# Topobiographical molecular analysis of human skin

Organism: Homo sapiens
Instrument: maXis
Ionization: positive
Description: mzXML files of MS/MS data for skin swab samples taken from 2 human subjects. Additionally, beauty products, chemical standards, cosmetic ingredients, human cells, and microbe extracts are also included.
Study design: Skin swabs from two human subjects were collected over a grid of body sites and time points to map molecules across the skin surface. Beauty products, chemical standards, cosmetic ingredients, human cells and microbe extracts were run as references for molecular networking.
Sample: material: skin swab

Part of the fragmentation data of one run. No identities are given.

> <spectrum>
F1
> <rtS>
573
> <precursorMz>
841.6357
115.1108   7%
117.0900   5%
173.1535   15%
175.1310   5%
231.1942   6%
233.1752   5%
838.6369   83%
839.1373   100%
839.6390   59%
END

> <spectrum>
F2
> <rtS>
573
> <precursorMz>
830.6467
115.1110   56%
117.0901   34%
173.1532   100%
175.1341   26%
231.1937   59%
269.7174   30%
289.2357   34%
298.7384   24%
347.2785   18%
698.9800   21%
END

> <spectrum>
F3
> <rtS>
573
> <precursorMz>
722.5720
115.1104   66%
117.0902   100%
173.1530   76%
231.1971   47%
233.1736   58%
283.2593   36%
685.5186   69%
714.0329   45%
714.5378   72%
719.0364   43%
END

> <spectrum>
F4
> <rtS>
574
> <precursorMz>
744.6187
264.2679   73%
265.2674   23%
546.5227   29%
564.5361   76%
566.5351   23%
698.4857   56%
698.9844   65%
699.4926   27%
726.5862   100%
727.5887   55%
END

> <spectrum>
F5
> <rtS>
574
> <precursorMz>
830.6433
115.1115   59%
117.0907   27%
173.1526   100%
231.1942   59%
233.1741   56%
289.2370   26%
298.7402   39%
327.7611   31%
347.2803   23%
356.7816   20%
END

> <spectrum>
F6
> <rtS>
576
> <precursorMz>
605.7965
115.1114   74%
117.0910   77%
173.1550   66%
598.1154   65%
598.4511   72%
599.7780   68%
600.1066   100%
600.4443   83%
603.7948   92%
604.1291   73%
END

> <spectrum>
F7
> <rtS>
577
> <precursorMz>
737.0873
115.1117   22%
173.1517   33%
231.1984   22%
698.4893   39%
698.9894   22%
733.0115   19%
733.5168   69%
734.0210   84%
734.5171   34%
735.4969   100%
END

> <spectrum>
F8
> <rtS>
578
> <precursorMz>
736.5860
115.1099   11%
173.1533   19%
231.1925   11%
698.4838   12%
698.9846   8%
733.0150   50%
733.5193   100%
734.0203   57%
734.5205   31%
735.0131   22%
END

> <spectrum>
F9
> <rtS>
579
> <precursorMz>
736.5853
115.1106   13%
117.0905   11%
173.1534   26%
231.1953   5%
728.0568   7%
733.0170   77%
733.5182   100%
734.0202   56%
734.5182   21%
735.0208   9%
END

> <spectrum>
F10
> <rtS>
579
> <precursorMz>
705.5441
115.1112   46%
117.0901   37%
173.1533   100%
175.1324   27%
231.1947   67%
233.1738   37%
289.2375   29%
291.2155   25%
349.2567   16%
703.9918   25%
END

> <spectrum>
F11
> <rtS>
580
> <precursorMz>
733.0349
115.1112   15%
117.0893   34%
173.1530   38%
724.5024   13%
725.5013   12%
728.5099   17%
729.0129   100%
729.5128   56%
730.0150   23%
730.5248   12%
END

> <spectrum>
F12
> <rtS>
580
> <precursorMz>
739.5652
173.1523   12%
735.4916   5%
735.9974   16%
736.4947   13%
736.5682   100%
737.0695   92%
737.5724   51%
END
